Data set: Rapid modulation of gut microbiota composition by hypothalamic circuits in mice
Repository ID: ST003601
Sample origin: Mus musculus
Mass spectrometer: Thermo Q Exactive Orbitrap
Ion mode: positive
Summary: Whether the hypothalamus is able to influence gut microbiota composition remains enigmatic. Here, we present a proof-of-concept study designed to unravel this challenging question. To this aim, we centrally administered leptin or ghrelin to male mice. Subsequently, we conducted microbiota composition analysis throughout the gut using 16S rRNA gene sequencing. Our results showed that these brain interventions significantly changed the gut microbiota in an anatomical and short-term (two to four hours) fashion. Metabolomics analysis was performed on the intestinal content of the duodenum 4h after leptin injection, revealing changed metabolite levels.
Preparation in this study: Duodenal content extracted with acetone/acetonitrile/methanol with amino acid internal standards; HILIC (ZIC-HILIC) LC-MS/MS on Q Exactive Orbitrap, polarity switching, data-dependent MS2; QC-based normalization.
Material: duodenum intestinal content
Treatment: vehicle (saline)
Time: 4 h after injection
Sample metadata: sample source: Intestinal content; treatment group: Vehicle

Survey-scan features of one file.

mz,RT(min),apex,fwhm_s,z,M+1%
193.0819,13.97,6.5e5,13,-,-
303.1449,13.97,5.1e5,16,-,-
245.1858,14.02,3.9e5,16,-,-
100.0757,14.08,1.9e6,19,-,-
425.2505,14.08,6.6e5,16,1,21
340.1976,14.08,2.9e5,19,-,-
204.0867,14.08,1.6e5,118,-,-
124.0587,14.08,1.2e5,189,-,-
74.0713,14.08,1.1e5,35,-,-
166.0803,14.08,1.1e5,16,-,-
97.0635,14.08,5.5e4,25,-,-
199.1805,14.08,5.3e4,48,-,-
267.1714,14.08,3.4e4,22,-,-
170.1175,14.08,3.2e4,35,-,-
115.0632,14.13,2.0e6,96,-,-
74.0601,14.13,1.2e6,16,-,-
114.0625,14.13,1.1e6,51,1,5
144.9821,14.13,1.1e6,150,-,-
79.9898,14.13,9.2e5,29,-,-
334.6626,14.13,5.6e5,13,-,-
359.2649,14.13,5.2e5,16,1,20
391.2364,14.13,1.8e5,16,-,-
81.0428,14.13,1.2e5,29,-,-
173.0785,14.13,1.2e5,45,-,-
90.9767,14.13,1.0e5,42,-,-
148.9935,14.13,9.1e4,25,-,-
460.3128,14.13,9.1e4,32,-,-
462.2735,14.13,8.7e4,22,-,-
373.3138,14.13,8.0e4,118,-,-
348.0699,14.13,8.0e4,80,-,-
212.1491,14.13,6.9e4,51,-,-
111.0442,14.13,6.4e4,61,-,-
186.9810,14.13,6.4e4,48,-,-
223.9883,14.13,6.0e4,42,-,-
141.9584,14.13,5.8e4,51,-,-
87.0441,14.13,5.7e4,48,-,-
100.0505,14.13,5.6e4,54,-,-
269.1071,14.13,5.1e4,48,-,-
226.0120,14.13,5.0e4,48,-,-
107.0604,14.13,4.9e4,32,-,-
219.1339,14.13,4.6e4,51,-,-
100.0393,14.13,4.5e4,32,-,-
139.9879,14.13,4.4e4,25,-,-
146.1653,14.13,4.2e4,32,-,-
783.5706,14.13,4.0e4,38,-,-
174.1276,14.13,3.7e4,35,-,-
109.0718,14.13,3.2e4,16,-,-
62.0603,14.18,1.4e6,61,-,-
114.0704,14.18,1.2e6,227,1,8
231.1702,14.18,1.7e5,16,-,-
83.0407,14.18,1.5e5,22,-,-
416.2863,14.18,1.0e5,16,-,-
614.8434,14.18,1.0e5,13,-,-
123.0996,14.18,8.6e4,64,-,-
396.3104,14.18,6.4e4,102,-,-
166.0936,14.18,6.3e4,16,-,-
446.2967,14.18,5.2e4,29,-,-
183.9886,14.18,5.1e4,45,-,-
146.0965,14.18,4.7e4,38,-,-
409.3138,14.18,4.7e4,32,-,-
81.0648,14.18,4.6e4,38,-,-
242.1497,14.18,4.2e4,38,-,-
181.0971,14.18,3.9e4,45,-,-
635.5434,14.18,3.1e4,19,-,-
104.0706,14.24,1.7e6,29,-,-
114.0728,14.24,2.8e5,153,-,-
184.9855,14.24,1.6e5,54,-,-
486.3037,14.24,1.5e5,22,-,-
133.0970,14.24,1.5e5,153,-,-
417.2454,14.24,1.1e5,13,-,-
456.2927,14.24,1.1e5,29,-,-
532.2697,14.24,8.2e4,19,-,-
282.2787,14.24,6.7e4,48,-,-
196.0968,14.24,6.2e4,25,-,-
228.6501,14.24,5.9e4,13,-,-
127.0615,14.24,5.6e4,51,-,-
374.3261,14.24,5.3e4,51,-,-
389.2389,14.24,4.8e4,13,-,-
301.1868,14.29,3.0e5,13,-,-
107.9670,14.29,2.0e5,42,-,-
370.2081,14.29,1.4e5,19,-,-
632.3396,14.29,1.3e5,13,-,-
128.1071,14.29,1.2e5,914,-,-
99.0553,14.29,4.5e4,29,-,-
154.9900,14.29,3.3e4,19,-,-
123.0552,14.34,1.5e6,51,-,-
136.0481,14.34,1.2e6,48,1,6
82.0481,14.34,8.4e5,22,-,-
88.0757,14.34,7.4e5,45,-,-
342.1557,14.34,6.2e5,13,-,-
114.0716,14.34,5.8e5,112,-,-
474.3033,14.34,2.0e5,13,-,-
81.0423,14.34,1.5e5,45,-,-
98.0601,14.34,9.2e4,262,-,-
466.2767,14.34,7.4e4,13,-,-
81.0482,14.34,6.9e4,22,-,-
143.1179,14.34,6.5e4,112,-,-
134.0269,14.34,6.4e4,48,-,-
228.1222,14.34,6.1e4,48,-,-
254.0690,14.34,5.7e4,38,-,-
432.2803,14.34,5.6e4,45,-,-
388.3052,14.34,5.5e4,42,-,-
194.0482,14.34,5.3e4,48,-,-
199.9752,14.34,5.3e4,25,-,-
95.0565,14.34,4.6e4,48,-,-
147.1153,14.34,4.2e4,25,-,-
74.0601,14.39,1.5e6,22,-,-
269.1605,14.39,1.3e6,13,-,-
379.2045,14.39,2.7e5,13,-,-
340.1976,14.39,2.7e5,13,-,-
110.0598,14.39,7.0e4,38,-,-
158.0964,14.39,5.4e4,54,-,-
200.1030,14.39,5.2e4,51,-,-
287.1168,14.45,6.8e5,10,-,-
114.0330,14.45,4.1e5,22,-,-
161.1001,14.45,5.6e4,48,-,-
127.0325,14.50,2.0e5,156,-,-
225.1230,14.50,1.9e5,16,-,-
110.0202,14.50,1.3e5,67,-,-
110.0579,14.50,9.0e4,64,-,-
787.6021,14.50,5.1e4,105,-,-
92.1102,14.50,4.6e4,16,-,-
107.0534,14.50,4.5e4,32,-,-
185.0707,14.55,1.9e6,16,-,-
297.1319,14.55,1.8e6,25,1,8
222.0290,14.55,1.5e6,19,-,-
124.9998,14.55,1.3e6,19,-,-
389.1210,14.55,1.2e6,25,1,9
166.0263,14.55,5.8e5,16,-,-
733.2722,14.55,5.8e5,9,-,-
572.1878,14.55,3.2e5,19,-,-
61.1330,14.55,3.1e5,9,-,-
641.7383,14.55,3.0e5,9,-,-
561.1956,14.55,2.5e5,19,-,-
187.0806,14.55,2.3e5,16,-,-
117.0657,14.55,2.3e5,29,-,-
91.7833,14.55,2.2e5,13,-,-
302.5656,14.55,2.0e5,25,-,-
469.6611,14.55,1.9e5,19,-,-
231.5462,14.55,1.7e5,16,-,-
209.0920,14.55,1.4e5,67,-,-
405.0945,14.55,1.3e5,13,-,-
326.1818,14.55,1.2e5,16,-,-
770.8475,14.55,1.2e5,16,-,-
205.0973,14.55,1.2e5,80,-,-
190.1073,14.55,1.0e5,29,-,-
521.2789,14.55,9.7e4,13,-,-
106.0525,14.55,8.5e4,29,-,-
283.9978,14.55,7.8e4,25,-,-
176.1281,14.55,7.1e4,105,-,-
165.1022,14.55,7.0e4,128,-,-
167.0825,14.55,5.9e4,80,-,-
184.1418,14.61,6.8e5,19,-,-
184.0917,14.61,3.3e5,19,-,-
115.0865,14.61,3.3e5,349,-,-
184.0893,14.61,3.0e5,19,-,-
367.1585,14.61,2.7e5,19,-,-
184.0527,14.61,2.3e5,19,-,-
184.1010,14.61,1.2e5,25,-,-
112.0759,14.61,8.9e4,118,-,-
171.0763,14.61,7.7e4,115,-,-
75.0634,14.61,7.5e4,256,-,-
135.0916,14.61,6.4e4,137,-,-
154.0974,14.61,5.7e4,54,-,-
142.0612,14.66,1.6e5,86,-,-
441.1753,14.66,1.2e5,22,-,-
180.1019,14.66,1.1e5,57,-,-
782.5673,14.66,7.2e4,102,-,-
378.3112,14.66,6.1e4,96,-,-
152.1070,14.66,6.0e4,721,-,-
183.0846,14.66,5.8e4,41,-,-
104.0706,14.71,2.1e6,22,-,-
82.0481,14.71,7.5e5,13,-,-
160.0968,14.71,6.8e5,76,-,-
83.0577,14.71,6.2e5,22,-,-
278.1601,14.71,2.8e5,22,-,-
394.0989,14.71,1.8e5,22,-,-
378.1235,14.71,1.7e5,19,-,-
286.5906,14.71,1.4e5,19,-,-
136.0756,14.71,1.2e5,73,-,-
154.0723,14.71,1.2e5,29,-,-
152.0585,14.71,1.0e5,54,-,-
480.6540,14.71,9.5e4,16,-,-
124.0428,14.71,7.2e4,189,-,-
67.0418,14.76,5.4e5,35,-,-
92.0369,14.76,4.7e4,154,-,-
122.0844,14.82,1.9e6,32,-,-
269.1605,14.82,1.6e6,13,-,-
114.0624,14.82,1.3e6,48,-,-
86.0964,14.82,9.2e5,61,-,-
72.0808,14.82,8.9e5,38,-,-
79.9897,14.82,8.9e5,19,-,-
94.0620,14.82,6.2e5,13,-,-
131.0814,14.82,3.8e5,29,-,-
198.1234,14.82,3.4e5,10,-,-
83.0643,14.82,2.2e5,19,-,-
128.0818,14.82,2.1e5,352,-,-
132.0966,14.82,2.1e5,32,-,-
428.2864,14.82,2.0e5,13,-,-
152.0220,14.82,1.7e5,19,-,-
114.0762,14.82,1.7e5,54,-,-
132.1071,14.82,1.6e5,19,-,-
134.1061,14.82,1.6e5,16,-,-
132.0978,14.82,1.5e5,29,-,-
115.0725,14.82,1.5e5,221,-,-
293.0742,14.82,1.0e5,22,-,-
87.0441,14.82,7.9e4,51,-,-
120.0904,14.82,7.3e4,22,-,-
132.1130,14.82,7.3e4,160,-,-
131.1203,14.82,5.7e4,253,-,-
182.0924,14.82,5.5e4,125,-,-
228.1340,14.82,5.3e4,48,-,-
159.1128,14.82,5.0e4,29,-,-
374.3260,14.82,4.9e4,16,-,-
441.3404,14.82,4.3e4,22,-,-
322.1869,14.87,1.3e6,13,1,14
136.0481,14.87,7.2e5,19,-,-
359.2396,14.87,1.7e5,19,-,-
385.2554,14.87,1.1e5,25,-,-
114.0792,14.87,1.1e5,45,-,-
127.0615,14.87,6.9e4,167,-,-
252.0479,14.87,6.5e4,16,-,-
402.2704,14.87,6.4e4,19,-,-
257.1603,14.87,6.1e4,16,-,-
374.2395,14.92,6.3e5,13,-,-
356.1925,14.92,5.0e5,13,-,-
331.2335,14.92,4.3e5,13,-,-
60.0811,14.92,3.6e5,35,-,-
365.2180,14.92,3.0e5,16,-,-
300.6822,14.92,2.7e5,13,-,-
110.0581,14.92,6.7e4,64,-,-
230.1861,14.92,4.4e4,121,-,-
138.0429,14.92,4.3e4,32,-,-
395.2288,14.98,6.7e5,13,-,-
114.0337,14.98,4.0e5,64,-,-
634.3225,14.98,2.8e5,19,-,-
123.0994,14.98,7.9e4,32,-,-
324.2889,14.98,5.0e4,16,-,-
457.2400,15.03,1.7e5,16,-,-
317.6648,15.03,1.0e5,16,-,-
106.0527,15.03,8.4e4,93,-,-
181.0971,15.03,4.0e4,45,-,-
104.0706,15.09,1.9e6,35,-,-
114.0626,15.09,1.2e6,38,-,-
262.0504,15.09,4.4e5,10,-,-
157.0608,15.09,3.5e5,16,-,-
169.0607,15.09,3.0e5,35,-,-
133.0276,15.09,2.7e5,13,-,-
304.0224,15.09,2.2e5,19,-,-
352.2957,15.09,2.2e5,166,1,28
244.0236,15.09,1.2e5,22,-,-
202.9969,15.09,1.2e5,22,-,-
110.0081,15.09,1.1e5,32,-,-
137.9832,15.09,9.0e4,16,-,-
194.0482,15.09,8.9e4,19,-,-
219.1338,15.09,8.4e4,45,-,-
186.1237,15.09,6.1e4,61,-,-
99.0424,15.09,5.6e4,93,-,-
174.1239,15.09,5.3e4,38,-,-
154.9901,15.09,4.4e4,64,-,-
158.0811,15.09,4.3e4,32,-,-
308.0910,15.09,4.2e4,22,-,-
74.0965,15.14,1.6e6,54,-,-
83.0811,15.14,2.0e5,86,-,-
197.1033,15.14,1.9e5,13,-,-
389.2496,15.14,1.7e5,13,-,-
389.2345,15.14,1.4e5,19,-,-
432.2809,15.14,1.3e5,38,-,-
345.2239,15.14,1.0e5,13,-,-
322.2121,15.14,7.6e4,19,-,-
271.0743,15.14,6.0e4,13,-,-
166.0724,15.14,4.1e4,61,-,-
294.1809,15.19,8.1e5,16,-,-
88.0757,15.19,7.3e5,42,-,-
114.0994,15.19,4.1e5,35,-,-
152.0360,15.19,3.4e5,67,-,-
317.2181,15.19,2.0e5,13,-,-
227.1136,15.19,1.8e5,29,-,-
123.0401,15.19,1.1e5,64,-,-
81.0422,15.19,1.0e5,38,-,-
146.0923,15.19,8.8e4,323,-,-
142.9384,15.19,7.9e4,26,-,-
164.0668,15.19,5.4e4,64,-,-
472.2881,15.19,5.1e4,38,-,-
138.0549,15.19,4.0e4,51,-,-
611.5430,15.19,3.4e4,22,-,-
114.0622,15.24,1.1e6,86,-,-
67.0418,15.24,4.6e5,42,-,-
192.0617,15.24,4.0e5,67,1,12
345.2493,15.24,2.3e5,22,-,-
94.0451,15.24,2.0e5,67,-,-
289.2061,15.24,1.6e5,32,-,-
357.2493,15.24,8.9e4,35,-,-
166.0975,15.24,6.7e4,259,-,-
447.0668,15.24,6.1e4,16,-,-
173.1284,15.24,6.0e4,26,-,-
81.0253,15.24,5.7e4,140,-,-
146.0600,15.24,5.5e4,64,-,-
159.1240,15.24,5.3e4,199,-,-
206.0774,15.24,5.2e4,42,-,-
123.0917,15.24,5.2e4,157,-,-
171.1127,15.24,4.7e4,39,-,-
388.3055,15.24,4.2e4,19,-,-
103.9554,15.24,4.2e4,26,-,-
294.2274,15.24,4.0e4,13,-,-
95.0563,15.24,3.7e4,48,-,-
355.2838,15.24,3.4e4,51,-,-
397.2192,15.30,9.4e4,16,-,-
145.9855,15.30,5.4e4,77,-,-
166.1226,15.30,3.7e4,38,-,-
180.0878,15.30,3.7e4,45,-,-
240.1704,15.35,1.8e6,13,1,11
319.1397,15.35,1.5e6,13,1,18
62.0603,15.35,1.4e6,54,-,-
72.0809,15.35,1.1e6,29,-,-
138.0913,15.35,9.8e5,372,1,11
165.0509,15.35,8.0e5,67,1,13
121.0648,15.35,6.2e5,246,1,9
326.1819,15.35,3.0e5,16,-,-
188.1392,15.35,2.2e5,13,-,-
89.0709,15.35,1.8e5,629,-,-
161.1072,15.35,1.5e5,237,-,-
150.0772,15.35,1.5e5,70,-,-
138.1157,15.35,1.3e5,13,-,-
77.0913,15.35,1.1e5,57,-,-
377.2988,15.35,1.0e5,172,-,-
217.1544,15.35,8.6e4,48,-,-
75.0571,15.35,7.7e4,35,-,-
228.1221,15.35,7.0e4,118,-,-
181.0718,15.35,7.0e4,58,-,-
185.0920,15.35,6.5e4,77,-,-
184.1080,15.35,5.7e4,42,-,-
254.0690,15.35,5.6e4,125,-,-
154.0862,15.35,5.6e4,160,-,-
332.2369,15.35,5.0e4,35,-,-
146.0965,15.35,4.6e4,64,-,-
375.2344,15.40,1.1e5,38,-,-
200.1030,15.40,1.0e5,16,-,-
110.0598,15.40,7.0e4,45,-,-
114.0859,15.40,6.9e4,32,-,-
142.1168,15.40,6.3e4,147,-,-
190.1438,15.40,4.4e4,55,-,-
211.0563,15.40,4.2e4,26,-,-
95.0635,15.40,3.7e4,61,-,-
406.2947,15.40,3.7e4,19,-,-
361.2442,15.51,2.3e5,16,-,-
317.2180,15.51,2.2e5,16,-,-
374.2392,15.51,9.8e4,13,-,-
194.0594,15.51,7.4e4,58,-,-
402.2706,15.51,6.4e4,22,-,-
134.0712,15.51,3.9e4,19,-,-
153.0393,15.51,3.7e4,45,-,-
288.2027,15.57,1.2e6,38,-,-
141.1134,15.57,6.9e5,26,-,-
347.2286,15.57,2.7e5,13,-,-
228.1283,15.57,2.3e5,106,-,-
279.6861,15.57,1.2e5,13,-,-
209.0519,15.57,8.6e4,83,-,-
190.0975,15.57,8.6e4,13,-,-
125.1074,15.57,7.4e4,61,-,-
123.0995,15.57,7.1e4,51,-,-
170.0411,15.57,6.3e4,48,-,-
170.0812,15.57,4.2e4,96,-,-
265.0150,15.57,4.2e4,22,-,-
104.0707,15.62,1.2e6,22,-,-
79.9898,15.62,1.0e6,29,-,-
160.1332,15.62,1.3e5,73,-,-
204.1230,15.62,9.0e4,16,-,-
442.2769,15.62,8.3e4,16,-,-
723.8559,15.62,6.8e4,16,-,-
63.0636,15.62,4.2e4,150,-,-
145.0971,15.62,4.1e4,32,-,-
177.9960,15.62,4.0e4,38,-,-
87.0746,15.62,3.6e4,29,-,-
113.1073,15.62,3.4e4,70,-,-
85.0607,15.62,3.2e4,32,-,-
121.0840,15.67,8.1e4,22,-,-
510.2669,15.67,5.4e4,16,-,-
458.2714,15.67,3.8e4,13,-,-
179.1178,15.67,3.3e4,26,-,-
168.0254,15.73,8.9e4,51,-,-
383.2033,15.73,7.9e4,22,-,-
531.3124,15.73,5.4e4,16,-,-
444.2812,15.73,5.2e4,29,-,-
123.9409,15.73,4.6e4,22,-,-
375.2055,15.73,4.3e4,19,-,-
97.0635,15.73,3.3e4,51,-,-
330.2789,15.73,3.3e4,29,-,-
255.1449,15.78,1.2e6,16,-,-
345.2241,15.78,1.9e5,13,-,-
653.3503,15.78,1.1e5,16,-,-
440.2249,15.78,1.0e5,13,-,-
209.9459,15.78,5.2e4,32,-,-
294.2272,15.78,3.5e4,19,-,-
218.1497,15.78,3.4e4,32,-,-
100.0757,15.83,1.9e6,57,-,-
114.0986,15.83,3.3e5,16,-,-
342.1767,15.83,2.4e5,10,-,-
264.1445,15.83,1.2e5,13,-,-
110.0597,15.83,6.5e4,13,-,-
